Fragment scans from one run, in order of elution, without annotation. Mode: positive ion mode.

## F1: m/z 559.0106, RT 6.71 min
               mz RelativeIntensity
===================================
           87.027                 2
          101.048                 2
          102.032                 2
          120.055                 3
          125.917                 2
          126.031                 3
          136.048                 4
          151.006                 2
          168.999                 2
          170.077                 2
          181.078                 4
          189.064                 3
          193.965                 4
          199.099                 2
          208.990                 3
          223.018                 4
          224.012                 3
          225.012                 4
          225.993                 7
          227.005                 3
          229.108                 3
          246.053                 3
          298.994                 5
          332.069                 3
          336.093                 3
          344.117                 4
          356.992                 7
          360.113                 7
          360.155                 3
          361.118                 2
          372.020                 5
          373.019                 6
          485.545                 3
          544.220                 2
          556.125                 4
          559.010               100

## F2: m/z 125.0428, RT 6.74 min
               mz RelativeIntensity
===================================
           80.031                12
           81.012                 9
           84.939                 6
           97.054                10
          115.937                10
          120.951                 6
          125.043               100

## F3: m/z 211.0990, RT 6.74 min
               mz RelativeIntensity
===================================
           81.017                 1
           86.076                17
           98.039                 8
          111.005                 1
          113.011                 1
          114.066                 4
          138.020                 1
          138.099                 4
          140.110                 1
          154.040                 8
          155.041                 2
          155.968                 2
          166.083                 2
          170.956                 2
          183.112                 6
          183.140                 1
          185.127                 1
          192.106                 1
          211.099               100

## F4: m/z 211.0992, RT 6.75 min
               mz RelativeIntensity
===================================
           86.077                19
           97.867                 1
           98.038                 8
          113.047                 2
          114.067                 1
          120.052                 3
          123.062                 1
          124.087                 1
          138.097                 4
          139.092                 1
          149.912                 1
          153.129                 1
          154.035                 3
          155.030                 1
          165.102                 1
          167.001                 1
          167.122                 1
          183.111                10
          194.042                 1
          209.082                 1
          211.099               100

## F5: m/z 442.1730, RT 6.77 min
               mz RelativeIntensity
===================================
           86.078                12
          133.028                 5
          173.094                 5
          185.126                 9
          230.065               100
          231.065                15
          244.077                31
          357.136                 5

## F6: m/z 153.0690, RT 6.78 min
               mz RelativeIntensity
===================================
           97.055                11
          110.057                11
          111.029                12
          111.928                15
          123.062                52
          124.072                20
          132.023                10
          135.060                23
          153.068               100

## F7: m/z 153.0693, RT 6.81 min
               mz RelativeIntensity
===================================
           95.035                 6
          111.062                 7
          121.050                 6
          122.054                 4
          122.072                 7
          123.067                23
          124.070                 6
          135.061                18
          136.069                11
          153.070               100

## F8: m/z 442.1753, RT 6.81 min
               mz RelativeIntensity
===================================
           86.078                18
           87.039                 4
          120.054                 4
          147.044                15
          169.058                 6
          173.091                 9
          180.095                 5
          185.128                10
          186.132                 5
          213.045                 9
          213.113                12
          230.065               100
          231.054                 8
          232.058                 6
          235.092                 4
          242.010                 4
          244.080                41
          245.079                 5
          252.991                 5
          263.069                 5
          292.102                 5
          294.957                 5
          331.101                 4
          335.056                 4
          383.136                 4
          440.156                 8

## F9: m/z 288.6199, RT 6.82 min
               mz RelativeIntensity
===================================
           84.063                12
           86.076                39
          106.025                 6
          110.047               100
          112.067                 8
          116.045                50
          120.042                 7
          123.018                 6
          142.068                 6
          150.080                 6
          152.956                 6
          158.046                 6
          161.076                12
          166.028                 5
          170.054                 8
          178.044                 5
          178.089                 8
          181.154                 8
          190.089                 5
          196.966                 6
          200.091                 9
          212.052                 7
          222.818                 7
          223.111                27
          234.076                 6
          236.123                 6
          243.055                 7
          244.117                 8
          245.090                 9
          251.097                34
          252.118                 5
          256.113                 5
          271.163                 7
          272.169                 6
          279.073                10
          287.022                14

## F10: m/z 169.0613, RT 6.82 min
               mz RelativeIntensity
===================================
          113.082                 6
          140.099                 5
          141.016                 6
          141.074                10
          143.055                 6
          147.952                 8
          151.052                 6
          169.060               100

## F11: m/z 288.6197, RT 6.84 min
               mz RelativeIntensity
===================================
           84.057                10
           86.030                 8
           86.077                49
          107.935                 8
          110.047                95
          111.046                 9
          116.047               100
          136.045                12
          148.047                 8
          161.072                22
          166.031                 8
          170.975                 7
          171.074                11
          178.096                15
          179.081                11
          181.093                10
          182.081                 8
          197.059                 7
          200.105                 9
          201.098                11
          211.100                11
          212.084                 7
          215.095                 8
          223.109                73
          223.146                 9
          224.108                 7
          227.055                 9
          241.105                16
          242.085                11
          246.074                 7
          251.097                57
          252.103                12
          263.849                 7
          271.124                10
          279.074                 8
          282.140                10

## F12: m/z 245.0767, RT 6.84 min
               mz RelativeIntensity
===================================
           84.060                 9
           86.078                11
           91.035                 9
           98.039                 7
          112.024                 6
          120.055                37
          121.083                 6
          124.060                 6
          125.042                13
          131.020                 9
          148.058                 5
          154.041                22
          156.044                 9
          169.055                 7
          171.089                 4
          185.070                 7
          192.030                 9
          192.821                 5
          197.099                 9
          198.979                 6
          203.100                 8
          216.070                 7
          217.111                 8
          221.103                 8
          222.075                 4
          245.079               100

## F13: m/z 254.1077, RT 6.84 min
               mz RelativeIntensity
===================================
           82.928                 8
           98.038                 9
          103.029                 8
          110.048                16
          111.055                 8
          120.055                15
          125.044                 9
          125.107                10
          127.058                 8
          128.029                 8
          129.077                10
          130.022                 6
          136.045                11
          141.045                 6
          148.030                 7
          148.932                 8
          154.040                14
          156.038                12
          159.040                 9
          165.033                10
          167.082                42
          176.060                 6
          178.082                10
          181.041                 5
          181.130                11
          191.093                 8
          194.090                18
          195.073                47
          196.078                14
          209.962                 7
          236.081                 7
          237.084                 8
          245.055                 8
          250.072                 6
          251.857                 8
          254.107               100

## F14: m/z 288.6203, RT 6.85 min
               mz RelativeIntensity
===================================
           80.922                 8
           84.047                11
           84.062                26
           86.076                42
           93.025                13
          107.024                10
          110.047                83
          111.053                27
          116.047                95
          118.942                11
          120.053                12
          123.018                 8
          127.058                13
          129.038                 8
          129.071                12
          136.054                16
          148.019                10
          155.059                17
          163.035                10
          165.023                 9
          178.095                12
          181.057                 9
          182.038                10
          186.088                11
          192.886                 9
          205.945                 9
          217.087                 9
          223.110                28
          237.081                 9
          251.097               100
          252.085                11
          252.117                10
          258.842                 9
          269.145                 9
          270.100                13
          287.099                11

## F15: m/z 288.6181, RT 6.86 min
               mz RelativeIntensity
===================================
           84.062                14
           86.081                26
           87.036                 9
           95.039                12
          110.047               100
          116.046                85
          124.064                 9
          125.041                 8
          129.079                10
          132.042                 8
          136.047                 8
          138.042                10
          142.064                 9
          143.079                11
          152.042                 8
          158.026                 8
          158.095                 8
          161.066                10
          162.076                 8
          165.013                 8
          178.095                15
          179.107                 9
          181.070                 8
          181.096                 8
          182.043                23
          183.075                15
          183.098                10
          211.067                 9
          211.100                 8
          214.950                10
          216.070                 9
          223.106                58
          251.098                50
          251.124                20
          271.064                 8
          282.120                 9

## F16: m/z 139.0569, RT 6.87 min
               mz RelativeIntensity
===================================
           96.050                 4
           97.053                 7
          109.053                27
          111.028                 9
          116.943                11
          120.038                11
          120.995                12
          121.050                59
          139.056               100

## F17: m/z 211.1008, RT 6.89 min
               mz RelativeIntensity
===================================
           86.077                22
           98.039                 8
          100.054                 1
          114.070                 2
          115.975                 1
          123.065                 2
          127.059                 2
          127.073                 2
          129.019                 2
          135.091                 2
          137.043                 2
          140.112                 2
          154.039                12
          155.124                 2
          158.042                 1
          159.985                 2
          167.117                 2
          168.107                 2
          170.030                 1
          183.110                11
          184.112                 1
          184.868                 2
          186.029                 2
          211.102               100

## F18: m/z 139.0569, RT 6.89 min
               mz RelativeIntensity
===================================
           79.001                 2
           79.021                 3
           81.016                 2
           82.926                 2
          103.034                 2
          109.052                17
          111.069                 3
          116.947                 2
          118.945                 2
          121.052                12
          122.053                 4
          139.057               100

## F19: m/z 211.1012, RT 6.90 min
               mz RelativeIntensity
===================================
           86.078                12
           98.039                 5
          110.049                 2
          114.061                 2
          117.938                 1
          126.096                 1
          138.099                 2
          140.109                 1
          154.042                 3
          155.125                 4
          168.091                 1
          183.088                 1
          183.111                 5
          184.116                 1
          185.067                 1
          191.071                 1
          193.041                 1
          194.074                 2
          211.101               100

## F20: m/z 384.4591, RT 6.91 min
               mz RelativeIntensity
===================================
           84.028                22
           86.078                49
          101.049                80
          110.048                87
          120.039                12
          155.062                38
          183.112                25
          191.060                10
          199.068                14
          203.057                10
          207.080                15
          211.101                16
          215.094                28
          217.075                64
          218.070                13
          221.058                10
          235.070                11
          237.079                10
          249.043                12
          252.112                13
          259.082                30
          266.072                41
          267.072                13
          271.097                20
          296.101                35
          301.096                17
          314.115                12
          315.090                70
          317.107                12
          342.114                12
          345.098                11
          363.105               100
          364.106                18
          372.780                11
          378.464                15
          378.787                14

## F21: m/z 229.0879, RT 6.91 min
               mz RelativeIntensity
===================================
           84.063                82
           85.064                 6
           86.078                40
           93.050                 4
           95.030                 4
          101.086                12
          103.030                 6
          105.048                88
          106.049                 8
          116.014                 5
          116.046                95
          117.046                11
          118.051                 4
          125.046                 6
          129.074                39
          133.035                 4
          140.046                 4
          140.071                 4
          148.057                 5
          153.069                 4
          155.029                 5
          157.100                 6
          158.096                 6
          176.077                 4
          181.058                19
          183.076                 4
          183.108                 5
          193.094                 5
          197.128                13
          198.134                 5
          211.065                17
          211.100                11
          214.068                 4
          214.144                 5
          229.085               100

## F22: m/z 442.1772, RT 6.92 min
               mz RelativeIntensity
===================================
           86.078                 6
          185.127                 5
          213.116                 5
          230.067               100
          231.070                11
          244.080                37
          245.083                 5

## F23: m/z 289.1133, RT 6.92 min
               mz RelativeIntensity
===================================
           84.063                87
           85.031                 9
           86.080                42
           91.033                10
          110.048                65
          116.046                58
          119.024                18
          123.019                 7
          129.075                32
          130.078                11
          136.047               100
          136.079                11
          155.086                24
          156.045                 8
          165.021                26
          172.110                17
          178.099                20
          180.066                 8
          181.100                29
          182.046                40
          182.092                23
          183.048                17
          183.074                 8
          183.116                17
          200.102                13
          200.134                 8
          201.102                12
          223.107                31
          251.100                23
          264.108                11
          271.155                17
          272.159                 8
          279.077                23
          280.108                10
          281.142                16
          282.129                17

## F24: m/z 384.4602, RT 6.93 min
               mz RelativeIntensity
===================================
           84.026                41
           86.077                19
          101.049                25
          110.047               100
          111.050                15
          116.045                10
          120.039                10
          138.037                 9
          155.062                53
          162.073                 8
          173.061                 8
          181.061                 8
          183.112                19
          195.040                 8
          207.076                10
          208.065                 9
          211.101                13
          213.083                10
          215.090                 9
          217.074                53
          218.077                15
          235.070                17
          237.077                13
          249.049                28
          259.084                27
          266.073                53
          270.761                25
          296.102                44
          300.079                10
          314.112                10
          315.092                36
          346.087                12
          363.103                91
          364.110                 8
          378.457                19
          379.126                11

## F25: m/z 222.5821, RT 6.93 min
               mz RelativeIntensity
===================================
           84.025               100
           84.062                22
           86.078                81
           87.037                14
           88.022                14
           98.987                12
          106.042                16
          107.027                69
          111.062                16
          114.955                15
          116.007                16
          120.055                71
          121.014                12
          130.023                91
          131.025                22
          134.055                25
          138.061                13
          147.049                22
          157.942                12
          166.053                40
          167.037                14
          168.064                13
          173.092                29
          174.116                12
          179.106                12
          181.062                12
          183.077                12
          184.053                13
          185.059                13
          185.120                12
          189.096                19
          196.095                14
          198.086                19
          198.951                19
          208.088                12
          221.049                35

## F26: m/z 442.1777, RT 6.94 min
               mz RelativeIntensity
===================================
           86.078                 5
          185.127                 6
          230.067               100
          231.069                11
          244.080                33

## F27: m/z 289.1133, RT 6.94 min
               mz RelativeIntensity
===================================
           84.021                11
           84.063                84
           86.074                11
           91.033                21
          100.081                 9
          109.903                 9
          110.049               100
          116.045                49
          117.044                 9
          119.022                22
          129.074                67
          136.047                40
          155.062                 9
          155.087                15
          156.043                17
          160.085                 9
          165.015                 9
          166.023                12
          178.097                17
          181.099                24
          182.043                16
          183.073                17
          183.112                27
          200.098                15
          223.110                38
          236.143                 9
          251.100                19
          252.092                 9
          256.113                24
          256.142                10
          271.163                15
          279.080                14
          281.145                25
          283.094                10
          283.126                11
          289.110                 8

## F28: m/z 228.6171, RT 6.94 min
               mz RelativeIntensity
===================================
           79.040                 7
           84.064                84
           86.042                14
           86.078                76
          101.086                28
          105.048               100
          106.049                12
          110.047                13
          114.089                10
          116.018                 7
          116.046                81
          120.056                10
          125.043                10
          128.079                 6
          128.093                14
          129.076                60
          135.067                 7
          141.075                13
          145.919                 8
          147.074                 8
          156.045                20
          158.064                11
          167.085                 7
          169.034                 8
          171.039                 7
          181.025                 7
          181.056                22
          185.949                 7
          190.099                17
          197.129                24
          202.085                 6
          207.076                 8
          209.049                16
          213.085                 7
          223.108                 9
          227.063                 8

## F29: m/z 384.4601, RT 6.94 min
               mz RelativeIntensity
===================================
           83.043                 9
           84.027                20
           86.078                24
           87.076                10
          101.052                27
          110.048               100
          129.072                 8
          155.062                61
          183.113                19
          207.081                12
          211.103                14
          215.097                14
          217.073                47
          233.071                10
          235.071                22
          237.081                22
          244.120                 8
          249.046                21
          252.123                 9
          259.084                11
          266.073                41
          270.092                 9
          270.767                13
          280.110                11
          296.102                27
          300.082                12
          301.097                11
          314.113                12
          315.090                36
          320.982                11
          343.100                 8
          346.055                 8
          363.105                78
          364.107                 9
          378.463                10
          378.799                11

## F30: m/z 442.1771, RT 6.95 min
               mz RelativeIntensity
===================================
           86.079                 5
          185.127                 8
          230.067               100
          231.069                13
          244.081                30

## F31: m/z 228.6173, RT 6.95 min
               mz RelativeIntensity
===================================
           79.040                12
           84.061                30
           85.022                11
           86.077                33
           91.035                10
           98.056                12
           99.032                 9
           99.077                 8
          101.069                21
          105.049                75
          106.052                11
          116.047                51
          117.938                 8
          118.944                10
          125.046                44
          128.926                13
          129.076                25
          132.072                12
          141.083                10
          143.932                10
          160.919                11
          169.067                29
          169.098                 9
          181.061               100
          181.920                10
          183.066                18
          183.115                20
          184.112                11
          186.945                10
          195.110                 9
          200.136                11
          207.044                10
          210.095                18
          211.064                24
          212.078                 9
          227.067                10

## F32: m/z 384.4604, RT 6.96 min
               mz RelativeIntensity
===================================
           84.024                36
           86.079                24
          101.049                30
          110.048               100
          112.019                 8
          155.061                65
          163.036                 9
          174.059                 8
          183.109                16
          207.078                12
          209.043                15
          211.079                 7
          211.105                15
          213.116                 8
          215.114                 7
          217.077                35
          218.089                 9
          219.062                 9
          220.023                12
          220.070                 8
          236.074                 8
          237.079                13
          244.956                 8
          266.072                13
          296.101                17
          314.118                21
          315.085                32
          338.984                 8
          346.072                 8
          350.136                 8
          363.109                74
          373.456                 8
          378.457                29

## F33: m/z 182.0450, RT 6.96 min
               mz RelativeIntensity
===================================
           85.049                12
           86.081                 8
          110.046                15
          126.025                10
          135.064                 6
          138.015                 7
          138.039                 8
          138.064                10
          139.035                11
          141.027                 5
          148.933                 9
          153.111                11
          155.085                11
          158.942                 7
          164.028                16
          164.092                11
          165.040                10
          182.041               100

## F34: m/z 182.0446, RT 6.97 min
               mz RelativeIntensity
===================================
           86.081                 4
          118.945                 3
          122.071                 4
          127.097                 3
          132.936                 4
          134.033                 4
          135.068                 4
          136.047                 6
          136.080                 4
          137.074                 4
          139.064                 6
          140.063                 3
          142.006                 4
          143.943                 4
          145.937                 2
          153.106                13
          154.109                 5
          155.084                 5
          155.934                 4
          163.031                 5
          164.037                15
          164.096                 4
          167.074                 4
          169.988                 6
          171.957                 3
          178.098                 6
          178.920                 3
          182.045               100

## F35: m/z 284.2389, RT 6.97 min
               mz RelativeIntensity
===================================
           87.082                 5
          103.032                 6
          110.050                 7
          111.050                 5
          120.053                 5
          130.043                 6
          135.030                 5
          136.049                 6
          136.981                 5
          139.093                 5
          150.097                 4
          153.075                 6
          156.042                 4
          164.031                 4
          164.048                 8
          166.029                 5
          176.081                 4
          197.158                 5
          202.980                 4
          210.845                 6
          214.075                 2
          214.162                 5
          227.156                 5
          228.839                 5
          230.817                 7
          236.029                 6
          236.055                 5
          243.095                 6
          243.832                 5
          259.069                 5
          267.065                 4
          268.129                 5
          279.844                 4
          281.844                 3
          284.237               100

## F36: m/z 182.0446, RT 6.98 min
               mz RelativeIntensity
===================================
           81.055                12
          101.923                 9
          121.030                 7
          121.051                 5
          124.013                 5
          127.100                10
          133.044                 7
          138.118                12
          139.052                 7
          141.033                 7
          147.010                 5
          151.057                 8
          152.063                10
          153.108                 9
          155.085                15
          163.050                 9
          164.039                17
          167.061                 8
          182.044               100

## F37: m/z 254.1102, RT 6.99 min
               mz RelativeIntensity
===================================
           84.062                15
           85.082                 8
           86.037                 8
          100.037                 9
          110.053                 8
          112.054                 7
          120.053                27
          121.012                 9
          123.071                11
          125.049                31
          130.021                12
          130.060                17
          134.049                16
          136.058                11
          147.071                 9
          167.084                36
          171.043                 5
          179.100                13
          181.103                12
          188.969                 9
          191.093                 9
          194.089                 7
          195.071                59
          198.054                13
          200.956                 9
          217.090                 7
          221.060                11
          221.085                 6
          233.863                 6
          235.074                 5
          244.118                 6
          248.098                 5
          249.813                 9
          251.107                12
          251.857                 8
          254.110               100

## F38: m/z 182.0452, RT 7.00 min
               mz RelativeIntensity
===================================
           81.054                 7
           86.078                14
           98.075                 4
          110.050                 5
          111.063                 9
          118.946                 4
          119.939                 5
          123.030                 7
          123.068                20
          133.051                 3
          135.064                 4
          136.051                 5
          136.085                10
          138.052                16
          139.055                 6
          140.045                 5
          147.037                 5
          147.058                 4
          153.110                10
          154.022                 6
          154.105                 5
          155.087                16
          157.035                 4
          157.101                10
          160.014                 5
          164.036                16
          165.044                 5
          169.029                 9
          182.045               100

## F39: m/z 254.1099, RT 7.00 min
               mz RelativeIntensity
===================================
           74.921                 9
           84.061                 8
           98.076                10
          102.033                11
          109.054                 6
          110.048                 6
          112.009                 5
          119.931                 7
          120.055                15
          122.071                 6
          124.080                 9
          126.028                 6
          130.022                10
          143.084                 4
          147.045                 8
          156.058                 8
          167.054                11
          167.086                14
          175.066                 7
          179.102                 7
          192.963                 8
          194.086                15
          195.072                49
          197.087                 7
          199.057                11
          210.066                 5
          222.092                 7
          231.994                 7
          234.081                 9
          237.085                 6
          239.068                 7
          245.113                 4
          251.095                 7
          254.112               100

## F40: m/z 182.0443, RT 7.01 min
               mz RelativeIntensity
===================================
          110.048                 8
          111.034                 3
          111.058                 4
          116.047                 4
          123.068                 2
          125.049                 3
          126.985                 8
          136.049                 4
          137.064                 5
          138.040                 3
          138.061                 5
          139.043                 5
          140.045                18
          153.073                 4
          153.107                10
          156.041                 7
          156.108                 8
          158.940                 3
          160.022                 4
          162.031                 2
          163.055                 8
          164.046                 3
          164.088                 5
          165.021                 3
          165.068                 4
          165.107                 3
          166.084                 4
          170.034                 4
          182.045               100

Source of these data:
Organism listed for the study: Escherichia coli
Mass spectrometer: maXis 4G
Study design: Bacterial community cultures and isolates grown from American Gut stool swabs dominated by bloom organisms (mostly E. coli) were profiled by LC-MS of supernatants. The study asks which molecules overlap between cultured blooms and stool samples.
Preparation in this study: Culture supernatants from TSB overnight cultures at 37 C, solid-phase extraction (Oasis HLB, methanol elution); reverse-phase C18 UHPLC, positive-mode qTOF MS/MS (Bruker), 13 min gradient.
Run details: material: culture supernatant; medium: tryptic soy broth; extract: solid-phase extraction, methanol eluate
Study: AMG Bloom Attack
